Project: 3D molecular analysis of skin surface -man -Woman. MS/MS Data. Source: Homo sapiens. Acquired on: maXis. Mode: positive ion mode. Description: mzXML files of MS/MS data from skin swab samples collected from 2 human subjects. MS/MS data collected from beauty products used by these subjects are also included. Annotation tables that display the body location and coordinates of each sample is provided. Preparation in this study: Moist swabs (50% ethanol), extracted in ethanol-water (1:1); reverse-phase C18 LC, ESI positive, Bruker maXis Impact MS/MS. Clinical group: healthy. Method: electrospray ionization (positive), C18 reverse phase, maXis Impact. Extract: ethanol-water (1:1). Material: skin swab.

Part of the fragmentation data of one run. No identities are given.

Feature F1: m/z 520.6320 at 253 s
129.048(40.5), 243.148(52.7), 265.165(44.3), 271.159(43.5), 324.192(37.4), 371.198(42.0), 450.149(39.7), 459.274(40.5), 476.907(46.6), 489.274(38.9), 504.562(38.2), 518.617(61.8), 518.957(42.0), 520.638(100.0)

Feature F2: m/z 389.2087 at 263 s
94.028(32.1), 109.112(32.9), 118.088(30.0), 171.044(34.3), 204.138(35.7), 229.203(32.1), 245.141(83.6), 271.097(32.1), 289.038(29.3), 313.068(39.3), 337.112(30.7), 357.138(33.6), 373.226(100.0), 374.220(30.7)

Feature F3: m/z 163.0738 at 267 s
104.944(28.1), 105.036(100.0), 106.038(34.4), 122.127(43.0), 124.070(30.5), 127.102(32.0), 143.990(25.0), 163.077(66.4)

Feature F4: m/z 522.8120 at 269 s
99.923(54.0), 147.119(55.0), 243.137(61.0), 306.176(55.0), 312.287(58.0), 314.858(60.0), 330.084(63.0), 417.106(56.0), 439.432(60.0), 479.265(58.0), 485.245(54.0), 517.556(70.0), 520.299(86.0), 521.312(100.0)

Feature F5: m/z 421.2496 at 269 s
161.053(20.2), 235.083(18.7), 249.116(25.4), 265.110(18.7), 352.279(19.4), 357.141(18.7), 392.667(19.8), 401.120(20.2), 401.248(18.2), 402.237(19.8), 405.229(20.2), 419.202(23.0), 419.241(100.0), 421.254(90.5)

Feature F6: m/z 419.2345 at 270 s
166.095(31.8), 167.074(32.3), 204.041(28.2), 217.141(27.6), 219.055(28.2), 252.171(27.6), 262.140(30.0), 286.137(30.0), 287.139(30.6), 373.140(49.4), 374.160(32.9), 377.942(31.2), 417.183(26.5), 419.238(100.0)

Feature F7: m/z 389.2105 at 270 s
116.996(6.5), 117.030(6.2), 127.075(5.7), 165.124(5.7), 165.844(6.0), 167.074(5.7), 201.113(6.2), 229.161(6.9), 253.924(7.4), 276.246(6.0), 287.041(5.8), 313.227(5.8), 351.212(6.4), 389.211(100.0)

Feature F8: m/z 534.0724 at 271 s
107.090(67.2), 162.080(73.1), 212.132(73.1), 260.088(77.6), 265.171(83.6), 301.676(67.2), 376.176(67.2), 397.216(74.6), 419.245(86.6), 477.271(74.6), 523.746(86.6), 528.535(79.1), 531.250(100.0), 532.266(76.1)

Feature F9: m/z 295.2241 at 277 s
122.105(40.7), 127.077(53.4), 135.113(45.8), 141.089(36.5), 215.186(38.1), 218.125(46.6), 239.233(48.3), 257.244(39.0), 259.161(36.5), 259.203(69.5), 277.107(44.9), 277.216(100.0), 278.208(36.5), 293.162(37.3)

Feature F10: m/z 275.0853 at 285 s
105.071(63.8), 140.039(75.9), 153.947(75.9), 167.146(100.0), 183.084(87.9), 183.114(55.2), 214.125(70.7), 233.116(70.7), 234.985(81.0), 257.167(62.0), 257.226(82.7), 258.236(63.8), 273.165(58.6)

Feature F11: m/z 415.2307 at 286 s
125.100(27.9), 147.078(29.9), 173.088(33.8), 189.109(27.9), 227.131(33.1), 228.131(29.9), 249.072(29.9), 249.151(28.6), 287.156(28.6), 328.185(36.4), 380.209(27.9), 413.195(36.4), 413.271(35.1), 415.229(100.0)

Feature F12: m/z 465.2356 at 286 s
165.089(90.2), 210.113(67.2), 291.176(73.7), 321.131(100.0), 323.149(73.7), 331.156(83.6), 333.169(78.7), 405.220(65.5), 411.242(83.6), 445.278(86.9), 450.297(86.9), 462.872(85.2), 463.220(78.7), 463.299(100.0)

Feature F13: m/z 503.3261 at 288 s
101.054(66.2), 132.061(87.8), 153.098(74.3), 156.095(63.5), 231.093(64.8), 234.141(54.1), 241.105(74.3), 263.104(58.1), 281.134(55.4), 291.190(75.7), 297.171(66.2), 354.120(81.1), 389.188(100.0), 501.210(62.2)

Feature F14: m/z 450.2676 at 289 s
189.115(41.7), 245.140(41.7), 283.136(34.6), 283.186(59.8), 288.077(40.9), 291.132(35.4), 397.220(100.0), 405.165(43.3), 406.179(37.8), 409.249(35.4), 415.225(51.9), 416.226(51.9), 433.246(45.7), 448.232(36.2)

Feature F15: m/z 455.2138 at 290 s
160.039(74.2), 166.100(66.1), 177.054(88.7), 181.038(66.1), 195.062(72.6), 227.137(100.0), 297.027(66.1), 340.145(67.7), 342.236(90.3), 351.182(64.5), 418.249(67.7), 429.204(72.6), 453.187(74.2), 453.255(70.9)

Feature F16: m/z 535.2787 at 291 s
134.841(72.1), 145.026(73.5), 172.988(75.0), 178.056(72.1), 180.102(100.0), 195.068(75.0), 247.166(73.5), 331.098(73.5), 345.998(76.5), 367.213(70.6), 401.268(82.4), 413.233(76.5), 452.813(73.5), 533.291(89.7)

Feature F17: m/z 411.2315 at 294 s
88.863(28.8), 116.070(28.3), 192.104(26.1), 223.136(27.7), 226.152(26.1), 233.137(24.5), 310.177(21.7), 328.117(22.3), 344.937(25.0), 359.243(26.6), 366.241(26.1), 391.205(23.4), 393.230(23.9), 411.237(100.0)

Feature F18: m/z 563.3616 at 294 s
153.057(35.2), 263.092(36.6), 320.728(41.5), 321.188(33.8), 363.176(35.2), 369.126(35.2), 377.196(39.4), 384.737(33.1), 409.117(38.0), 423.123(33.1), 423.824(37.3), 467.229(33.8), 518.337(33.1), 561.345(100.0)

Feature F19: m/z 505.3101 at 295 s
107.045(66.2), 145.113(67.6), 150.809(63.4), 167.100(59.1), 189.065(69.0), 221.154(69.0), 253.150(81.7), 281.140(61.9), 317.170(77.5), 318.966(60.5), 455.125(61.9), 477.129(67.6), 503.146(60.5), 503.306(100.0)

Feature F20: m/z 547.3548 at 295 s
107.084(41.1), 117.073(39.5), 267.156(40.3), 362.233(40.3), 397.132(42.7), 402.277(41.9), 414.671(47.6), 461.315(41.1), 473.237(41.1), 487.229(42.7), 495.204(53.2), 545.178(61.3), 545.352(57.3), 547.356(100.0)

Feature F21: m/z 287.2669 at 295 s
113.057(15.7), 117.088(14.8), 130.999(13.4), 151.120(16.3), 163.115(13.1), 176.057(14.0), 202.192(14.2), 215.180(14.2), 226.214(100.0), 227.223(30.6), 245.077(15.1), 270.244(31.2), 285.272(14.8), 287.267(74.5)

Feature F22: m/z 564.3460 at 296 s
137.061(48.1), 194.798(42.7), 282.925(39.7), 335.185(47.3), 337.145(37.4), 372.164(52.7), 437.095(51.9), 447.206(42.7), 515.656(43.5), 547.357(39.7), 561.284(53.4), 561.349(100.0), 562.310(50.4), 562.350(77.9)

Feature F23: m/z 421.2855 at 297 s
77.053(22.4), 109.112(29.1), 131.002(23.0), 133.104(20.9), 147.085(21.4), 233.146(19.9), 278.184(21.9), 284.155(22.4), 286.984(22.4), 288.168(26.5), 297.150(23.5), 345.147(23.0), 419.271(92.9), 421.290(100.0)

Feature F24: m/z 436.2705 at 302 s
93.933(23.1), 161.088(20.1), 207.029(20.5), 208.147(19.2), 209.084(19.7), 236.134(21.4), 265.126(21.4), 351.130(19.7), 399.241(23.1), 433.224(26.5), 433.254(37.6), 434.218(32.5), 434.254(32.9), 436.274(100.0)

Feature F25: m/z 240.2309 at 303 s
109.097(10.2), 114.116(15.1), 129.068(13.1), 163.069(11.1), 166.003(3.7), 183.146(11.1), 183.173(9.1), 189.109(10.2), 199.110(11.1), 205.154(9.7), 229.016(12.5), 235.180(13.9), 240.231(100.0)

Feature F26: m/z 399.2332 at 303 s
111.096(60.5), 190.112(69.8), 195.031(58.1), 210.044(80.3), 211.131(100.0), 219.119(50.0), 227.130(88.4), 280.190(66.3), 351.051(54.7), 356.119(59.3), 382.316(50.0), 383.285(51.2), 390.197(55.8), 397.227(51.2)

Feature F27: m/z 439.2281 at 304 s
168.076(21.7), 211.937(22.2), 232.217(26.1), 255.143(26.1), 301.818(26.1), 318.280(21.7), 339.025(23.2), 380.124(24.1), 386.706(22.2), 413.771(31.5), 436.273(24.6), 437.267(48.8), 437.719(22.2), 439.223(100.0)

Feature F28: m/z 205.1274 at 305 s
161.123(24.4), 172.957(33.3), 178.107(27.2), 178.124(24.4), 179.117(22.8), 194.051(19.4), 203.121(18.3), 205.130(100.0)

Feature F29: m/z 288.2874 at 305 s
106.084(32.5), 108.925(12.0), 140.109(14.1), 142.999(18.0), 177.162(13.8), 219.812(11.0), 221.906(12.4), 241.235(18.0), 261.126(16.6), 262.998(12.4), 271.192(16.6), 272.205(11.0), 273.201(13.4), 288.287(100.0)

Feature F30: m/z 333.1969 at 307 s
84.941(40.4), 98.087(80.7), 122.039(70.2), 142.136(66.7), 197.124(49.1), 199.987(63.1), 225.816(56.1), 237.101(50.9), 265.123(56.1), 317.205(59.6), 328.318(35.1), 331.178(77.2), 331.217(100.0), 331.293(47.4)

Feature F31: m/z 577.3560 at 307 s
191.068(51.0), 272.169(49.0), 285.078(47.0), 353.194(49.0), 378.209(54.1), 405.222(50.0), 461.238(72.4), 461.293(51.0), 463.264(63.3), 477.485(50.0), 487.263(49.0), 502.659(59.2), 544.327(63.3), 575.323(100.0)

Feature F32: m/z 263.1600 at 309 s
165.086(15.3), 177.154(5.4), 201.087(26.6), 234.013(14.8), 244.118(27.6), 244.984(18.7), 256.974(5.9), 261.111(100.0)

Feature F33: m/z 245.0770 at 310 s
135.049(28.6), 169.859(50.0), 183.100(53.1), 205.126(39.8), 207.100(40.8), 216.078(29.6), 217.109(61.2), 225.129(28.6), 226.176(21.4), 235.119(41.8), 237.800(6.1), 241.111(40.8), 243.267(19.4), 245.075(100.0)

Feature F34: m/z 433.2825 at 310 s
153.172(74.1), 215.146(68.2), 215.838(51.8), 249.107(63.5), 307.965(51.8), 311.152(54.1), 329.206(60.0), 377.161(54.1), 391.181(62.4), 395.278(68.2), 415.234(91.7), 415.271(68.2), 431.237(54.1), 431.263(100.0)

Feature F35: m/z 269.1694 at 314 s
95.085(26.8), 125.093(28.2), 141.016(31.7), 181.014(25.3), 195.109(32.4), 217.209(27.5), 220.072(23.2), 223.133(30.3), 227.009(31.7), 231.120(31.0), 249.145(31.0), 259.139(30.3), 267.157(100.0), 269.169(36.6)

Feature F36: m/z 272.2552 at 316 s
118.109(15.1), 125.095(30.9), 156.989(26.6), 157.101(38.8), 176.972(30.9), 191.181(30.9), 193.838(28.8), 204.070(10.1), 219.055(24.5), 253.163(28.8), 254.255(19.4), 272.259(100.0)

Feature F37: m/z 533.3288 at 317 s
111.083(54.6), 143.103(52.3), 215.108(52.3), 267.162(60.2), 321.199(59.1), 341.246(56.8), 359.243(59.1), 373.224(75.0), 415.246(55.7), 461.460(54.6), 464.741(55.7), 515.320(100.0), 530.965(69.3), 531.293(80.7)

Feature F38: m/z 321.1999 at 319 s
153.831(45.8), 205.163(36.5), 221.116(45.8), 232.958(45.8), 257.118(35.4), 274.835(37.5), 279.162(37.5), 285.153(40.6), 302.181(49.0), 304.191(42.7), 305.178(40.6), 319.148(37.5), 319.194(83.3), 321.201(100.0)

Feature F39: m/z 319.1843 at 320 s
148.979(27.8), 155.067(27.8), 170.118(35.2), 206.048(25.3), 219.052(27.1), 227.147(25.9), 231.820(27.1), 247.107(26.5), 279.232(48.8), 303.164(26.5), 303.199(41.4), 317.201(34.6), 317.287(25.9), 319.185(100.0)

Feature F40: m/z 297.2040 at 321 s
79.022(45.8), 109.099(41.7), 121.098(44.8), 177.163(43.8), 178.165(39.6), 181.126(34.4), 237.209(35.4), 243.218(36.5), 257.252(42.7), 258.241(42.7), 261.229(57.3), 279.201(43.8), 295.184(43.8), 297.200(100.0)

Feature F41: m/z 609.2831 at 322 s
109.064(49.6), 119.080(37.4), 147.083(44.3), 149.057(40.0), 177.043(45.2), 179.032(36.5), 307.183(38.3), 315.203(41.7), 389.208(36.5), 473.193(47.8), 517.122(37.4), 594.226(37.4), 607.303(100.0), 607.402(66.9)

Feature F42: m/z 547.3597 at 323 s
189.082(60.5), 208.099(48.8), 213.104(64.0), 229.119(57.0), 311.212(52.3), 325.232(59.3), 377.189(53.5), 388.184(59.3), 489.321(53.5), 494.314(55.8), 527.260(51.2), 536.292(46.5), 545.352(100.0), 547.362(77.9)

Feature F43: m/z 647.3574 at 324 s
159.073(70.3), 168.918(75.7), 320.162(67.6), 334.838(74.3), 401.238(100.0), 403.224(66.2), 417.801(68.9), 440.188(63.5), 527.291(71.6), 565.245(66.2), 627.358(63.5), 645.335(63.5), 645.365(90.5), 647.357(98.6)

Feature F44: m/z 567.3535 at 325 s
125.092(32.3), 174.126(37.4), 265.142(36.7), 277.743(31.0), 319.191(34.2), 328.113(30.4), 405.203(32.9), 407.242(32.9), 445.188(33.5), 522.772(29.7), 551.338(32.9), 564.366(50.6), 565.279(43.7), 565.356(100.0)

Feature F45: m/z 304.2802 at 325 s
149.122(69.8), 171.025(69.8), 223.082(79.4), 226.086(68.3), 240.808(74.6), 243.248(66.7), 249.129(76.2), 251.235(63.5), 256.276(52.4), 263.201(57.1), 268.261(100.0), 285.283(57.1), 286.267(82.5), 286.310(66.7)

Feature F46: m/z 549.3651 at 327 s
107.086(18.0), 125.096(30.4), 245.136(20.3), 305.132(19.9), 359.244(21.5), 369.239(21.5), 387.237(20.6), 388.244(22.5), 528.348(21.5), 529.326(50.6), 530.337(19.3), 547.280(24.4), 547.354(100.0), 549.365(64.3)

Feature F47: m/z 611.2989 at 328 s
93.062(11.2), 167.102(8.8), 210.867(9.3), 227.127(10.1), 291.156(9.9), 391.217(10.4), 421.258(9.5), 423.207(9.1), 429.253(9.5), 481.268(10.6), 503.280(10.1), 606.481(8.9), 609.349(13.6), 611.299(100.0)

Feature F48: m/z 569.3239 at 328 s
87.937(23.3), 125.106(21.8), 161.098(21.8), 177.109(29.2), 184.017(25.2), 188.073(21.3), 203.050(23.3), 210.151(21.8), 221.115(22.8), 357.935(21.8), 456.718(24.8), 566.339(24.8), 567.315(56.4), 569.330(100.0)

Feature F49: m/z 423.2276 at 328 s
105.030(39.4), 158.106(34.6), 172.141(36.2), 211.127(37.8), 225.114(34.6), 303.185(37.8), 313.213(36.2), 315.188(32.3), 343.685(35.4), 359.209(34.6), 380.225(32.3), 405.289(34.6), 413.269(41.7), 421.262(100.0)

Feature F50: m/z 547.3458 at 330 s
245.021(32.4), 263.053(37.9), 321.210(37.2), 341.184(38.6), 368.029(33.1), 369.241(32.4), 370.223(35.9), 387.235(57.2), 388.246(40.7), 439.950(34.5), 513.322(33.1), 523.350(35.2), 529.329(63.4), 545.342(100.0)

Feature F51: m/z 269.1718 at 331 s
117.069(40.0), 165.168(35.2), 198.008(54.3), 202.042(39.0), 202.770(41.9), 227.128(46.7), 233.158(34.3), 233.188(33.3), 247.000(34.3), 251.178(31.4), 251.206(28.6), 253.223(37.1), 267.160(28.6), 269.175(100.0)

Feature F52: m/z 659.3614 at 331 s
95.081(74.7), 105.067(73.2), 211.058(63.4), 217.097(71.8), 290.030(70.4), 305.139(69.0), 337.283(62.0), 353.236(62.0), 378.082(76.1), 397.291(69.0), 426.285(64.8), 431.276(64.8), 453.256(100.0), 505.279(63.4)

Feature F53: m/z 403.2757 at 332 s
103.956(47.0), 207.098(57.6), 221.148(57.6), 262.211(62.1), 270.235(54.6), 271.251(57.6), 289.721(65.2), 332.777(53.0), 366.210(66.7), 374.973(81.8), 379.139(65.2), 382.156(51.5), 401.210(100.0), 401.260(83.4)

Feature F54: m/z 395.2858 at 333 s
94.121(32.2), 137.055(33.5), 150.033(38.8), 201.985(33.5), 230.153(40.8), 247.742(33.5), 254.247(55.9), 265.149(34.2), 307.138(33.5), 369.184(32.9), 377.264(32.9), 393.227(63.1), 393.244(44.7), 395.281(100.0)

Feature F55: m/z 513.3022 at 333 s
122.870(66.1), 145.101(69.5), 196.053(66.1), 221.116(69.5), 293.211(69.5), 353.195(67.8), 355.188(78.0), 415.282(67.8), 429.262(78.0), 452.250(76.3), 457.369(66.1), 493.310(74.6), 511.286(71.2), 511.338(100.0)

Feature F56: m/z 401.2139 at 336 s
91.058(95.3), 151.068(64.0), 251.140(75.0), 270.244(85.9), 311.145(76.6), 323.719(62.5), 332.207(68.7), 333.183(64.0), 365.232(67.2), 367.152(68.7), 381.324(65.6), 383.153(70.3), 399.193(81.2), 399.244(100.0)

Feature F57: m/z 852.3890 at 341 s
257.124(20.3), 335.207(20.8), 435.295(21.2), 437.190(100.0), 438.187(31.1), 508.289(23.1), 550.755(21.7), 662.339(28.8), 675.985(20.8), 707.669(20.3), 758.413(25.5), 792.463(20.8), 849.657(30.2), 850.434(22.6)

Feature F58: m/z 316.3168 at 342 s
186.037(16.6), 207.080(19.5), 219.217(17.8), 260.139(17.4), 261.225(15.8), 274.195(16.6), 279.228(22.0), 279.258(13.7), 280.153(17.4), 297.147(14.9), 299.161(13.7), 300.284(15.4), 301.192(16.2), 316.321(100.0)

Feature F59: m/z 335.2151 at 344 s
158.963(19.5), 201.163(24.1), 209.810(21.5), 213.828(21.0), 260.127(24.6), 264.161(30.2), 279.155(21.5), 288.118(26.1), 296.166(25.1), 302.219(22.0), 307.131(20.0), 333.204(35.9), 333.322(20.5), 335.216(100.0)

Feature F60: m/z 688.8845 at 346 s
326.130(57.9), 331.199(49.5), 343.065(54.7), 353.214(54.7), 370.228(48.4), 442.271(48.4), 462.290(50.5), 503.111(49.5), 512.173(54.7), 644.902(54.7), 678.210(60.0), 686.424(50.5), 686.712(62.1), 688.893(100.0)

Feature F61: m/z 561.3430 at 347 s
199.122(72.2), 209.151(63.9), 219.143(65.3), 293.051(87.5), 300.281(70.8), 388.266(79.2), 440.288(79.2), 459.278(65.3), 468.688(72.2), 527.369(75.0), 535.615(69.4), 543.358(66.7), 559.313(100.0), 561.336(79.2)

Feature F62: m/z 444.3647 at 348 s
189.093(41.9), 306.145(33.1), 310.166(36.3), 317.149(33.9), 324.002(37.9), 331.195(43.6), 351.701(41.1), 354.255(37.9), 360.141(37.1), 403.212(36.3), 435.224(37.9), 442.237(35.5), 442.752(39.5), 444.363(100.0)

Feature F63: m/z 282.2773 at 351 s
105.036(24.6), 135.118(24.0), 150.135(24.0), 161.136(18.3), 172.016(17.1), 179.003(20.6), 241.207(24.6), 249.038(26.9), 252.275(25.1), 253.268(27.4), 263.159(24.0), 264.264(26.9), 267.074(22.9), 282.276(100.0)

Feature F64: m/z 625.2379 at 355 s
125.092(36.5), 137.099(34.9), 142.946(41.3), 173.093(33.3), 221.957(45.2), 273.148(34.9), 311.127(69.0), 313.181(34.1), 325.109(35.7), 337.102(100.0), 339.260(34.1), 441.324(36.5), 499.313(33.3), 623.372(38.1)

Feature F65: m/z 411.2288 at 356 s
105.071(25.4), 157.106(29.1), 204.149(28.4), 237.199(30.6), 316.260(41.8), 325.063(27.6), 348.174(29.9), 354.228(30.6), 375.212(26.9), 377.296(30.6), 379.278(26.9), 395.238(30.6), 409.194(100.0), 411.231(58.9)

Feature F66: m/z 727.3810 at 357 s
158.091(39.3), 233.082(40.2), 234.150(48.2), 262.882(37.5), 343.131(36.6), 347.173(50.0), 358.240(41.1), 374.272(42.0), 384.287(36.6), 411.230(100.0), 430.359(48.2), 489.110(36.6), 675.408(38.4), 725.438(45.5)

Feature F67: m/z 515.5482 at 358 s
117.067(20.2), 171.119(17.4), 245.230(18.2), 253.971(18.6), 258.279(100.0), 259.281(28.5), 263.253(22.5), 275.135(20.9), 322.166(17.8), 344.227(16.6), 362.222(17.4), 445.242(17.8), 513.306(28.5), 513.348(22.9)

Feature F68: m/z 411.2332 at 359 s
119.087(11.6), 123.036(13.7), 145.103(13.4), 311.138(11.6), 315.188(13.7), 322.116(12.2), 356.232(16.2), 361.657(15.0), 380.662(15.0), 382.152(13.1), 394.194(11.9), 403.315(12.8), 409.307(14.7), 411.231(100.0)

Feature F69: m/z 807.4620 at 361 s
97.100(100.0), 222.111(83.7), 276.127(74.5), 281.147(85.5), 346.676(89.1), 366.244(74.5), 461.268(72.7), 495.279(98.2), 619.416(78.2), 635.399(74.5), 727.357(92.8), 752.487(85.5), 782.749(89.1), 794.887(87.3)

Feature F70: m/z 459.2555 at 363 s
120.090(57.8), 167.066(55.6), 238.864(66.7), 263.166(84.4), 282.286(56.7), 284.111(64.5), 373.183(58.9), 429.063(54.4), 429.748(60.0), 439.211(68.9), 441.307(57.8), 452.690(53.3), 457.309(53.3), 459.257(100.0)

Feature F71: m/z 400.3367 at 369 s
139.926(12.1), 146.114(10.8), 208.897(10.4), 209.050(15.0), 276.742(11.5), 281.246(16.5), 282.254(15.6), 282.280(25.8), 282.336(11.5), 296.292(66.6), 297.147(15.0), 297.293(11.7), 378.159(11.1), 400.341(100.0)

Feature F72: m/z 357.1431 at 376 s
107.053(13.2), 118.854(16.8), 123.044(12.6), 130.051(12.9), 148.061(15.6), 189.164(12.9), 229.079(12.3), 263.236(12.9), 269.247(12.3), 296.298(13.8), 297.291(13.5), 313.199(12.3), 355.145(12.6), 357.145(100.0)

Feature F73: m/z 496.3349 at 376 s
104.106(14.3), 127.077(13.6), 131.088(19.7), 152.090(13.9), 162.988(13.6), 166.059(13.6), 184.076(13.9), 285.270(17.7), 321.966(13.6), 410.708(15.0), 440.355(13.3), 476.349(15.3), 478.327(18.7), 496.341(100.0)

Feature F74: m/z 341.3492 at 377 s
209.165(20.2), 211.167(31.0), 219.208(31.0), 229.061(22.5), 276.173(31.8), 295.184(28.7), 296.297(37.2), 298.280(25.6), 300.177(38.0), 302.998(9.3), 306.284(28.7), 323.260(31.8), 339.247(24.0), 341.354(100.0)

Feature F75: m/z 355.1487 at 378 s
127.088(9.6), 137.850(8.7), 221.225(6.9), 313.184(16.0), 314.187(11.0), 323.210(9.4), 324.166(9.2), 331.192(33.1), 332.197(13.0), 333.182(10.4), 336.297(7.3), 337.199(7.3), 353.233(7.3), 355.153(100.0)

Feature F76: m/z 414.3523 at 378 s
105.075(34.7), 109.099(27.1), 287.162(32.6), 294.303(28.5), 295.265(41.7), 300.167(32.6), 301.123(25.7), 394.258(30.6), 397.283(30.6), 406.155(27.1), 411.233(31.2), 412.307(28.5), 412.346(27.8), 414.356(100.0)

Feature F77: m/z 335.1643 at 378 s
122.843(39.0), 135.074(40.3), 189.117(53.2), 191.148(35.1), 211.865(35.1), 223.055(71.4), 250.299(24.7), 253.213(100.0), 254.214(61.0), 257.147(35.1), 281.194(54.5), 301.088(55.9), 333.245(44.2), 333.325(70.1)

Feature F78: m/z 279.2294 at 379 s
115.060(29.8), 123.118(18.1), 138.133(27.1), 150.101(26.1), 167.071(18.1), 167.107(22.9), 209.165(27.1), 211.052(25.5), 215.934(20.2), 223.169(41.0), 240.191(30.9), 263.201(30.3), 265.081(27.1), 279.227(100.0)

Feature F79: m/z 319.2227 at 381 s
124.022(39.7), 134.088(26.2), 155.055(27.0), 169.120(28.6), 228.842(32.5), 241.900(24.6), 260.159(25.4), 301.210(42.8), 302.046(29.4), 302.213(31.7), 304.187(31.7), 306.946(36.5), 317.216(37.3), 319.223(100.0)

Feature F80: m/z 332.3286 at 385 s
119.085(36.1), 143.082(17.2), 165.091(12.5), 208.906(12.5), 212.240(25.1), 213.243(11.3), 226.274(11.3), 291.188(12.2), 293.202(14.1), 312.681(14.7), 313.170(22.3), 313.192(10.7), 315.178(12.2), 332.331(100.0)

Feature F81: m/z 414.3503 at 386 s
161.088(55.7), 162.115(54.4), 248.015(50.6), 279.231(62.0), 281.130(53.2), 295.262(96.2), 296.255(49.4), 357.160(44.3), 371.173(100.0), 378.407(50.6), 383.675(74.7), 397.286(45.6), 412.259(74.7), 412.763(63.3)

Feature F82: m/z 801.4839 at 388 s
223.201(66.7), 226.947(78.7), 323.772(58.7), 327.825(80.0), 383.159(64.0), 402.361(58.7), 402.393(69.3), 416.212(77.3), 690.388(60.0), 783.507(100.0), 785.513(76.0), 786.948(76.0), 789.406(60.0), 797.553(68.0)

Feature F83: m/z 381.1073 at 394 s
198.014(36.2), 233.085(34.3), 269.202(36.2), 271.861(37.1), 310.002(39.0), 316.019(42.8), 333.867(38.1), 339.256(54.3), 345.243(36.2), 348.145(35.2), 361.233(42.8), 379.256(35.2), 379.288(37.1), 381.111(100.0)

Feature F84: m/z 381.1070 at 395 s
123.075(23.9), 125.072(17.3), 171.927(16.4), 204.215(13.7), 252.853(15.9), 287.321(23.4), 288.148(14.2), 297.233(22.6), 339.157(18.1), 340.166(15.0), 348.301(15.9), 359.228(16.8), 361.181(19.5), 381.110(100.0)

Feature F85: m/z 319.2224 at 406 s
177.038(3.4), 177.086(9.5), 231.000(4.8), 232.812(3.7), 243.131(6.9), 244.031(4.8), 271.746(3.9), 295.982(4.2), 300.070(7.8), 303.046(9.2), 313.935(7.1), 317.209(17.8), 317.270(5.5), 319.224(100.0)

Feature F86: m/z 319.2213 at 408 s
173.114(6.9), 175.076(5.4), 208.161(10.8), 229.088(11.3), 231.172(10.3), 236.121(7.1), 245.183(13.5), 279.215(9.6), 283.260(7.9), 288.689(7.6), 299.880(8.9), 315.938(8.1), 317.213(7.9), 319.221(100.0)

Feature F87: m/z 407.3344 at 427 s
195.106(19.8), 199.121(23.2), 223.067(23.2), 239.154(30.4), 241.151(23.2), 257.245(19.8), 258.244(19.8), 297.243(34.8), 298.237(32.9), 301.268(19.8), 317.911(20.8), 318.177(21.7), 385.220(20.8), 407.335(100.0)

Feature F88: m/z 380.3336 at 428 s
90.056(13.2), 133.083(11.4), 139.016(18.0), 177.038(12.6), 177.091(17.0), 195.124(11.7), 218.204(15.5), 257.243(23.3), 332.700(13.9), 341.217(21.1), 359.226(14.8), 363.310(100.0), 364.312(16.1), 365.312(15.5)

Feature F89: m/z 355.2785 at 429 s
99.089(48.2), 112.088(54.1), 195.883(57.6), 220.232(57.6), 257.143(53.0), 261.750(64.7), 268.266(67.1), 304.323(60.0), 305.219(68.2), 330.790(60.0), 331.300(96.5), 331.982(65.9), 332.302(92.9), 353.174(100.0)

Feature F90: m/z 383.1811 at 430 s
233.240(17.6), 274.163(17.9), 284.269(16.2), 296.019(15.5), 308.898(14.9), 311.257(15.9), 325.210(27.7), 325.253(18.2), 343.213(15.5), 359.213(15.2), 365.339(17.6), 367.384(15.2), 381.235(19.6), 383.182(100.0)

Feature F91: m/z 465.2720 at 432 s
149.994(10.3), 155.065(10.3), 255.234(20.2), 256.238(10.8), 295.081(12.8), 311.246(10.5), 352.253(18.6), 353.191(11.2), 389.327(11.4), 442.282(12.3), 446.528(11.9), 462.802(12.8), 463.296(13.5), 465.274(100.0)
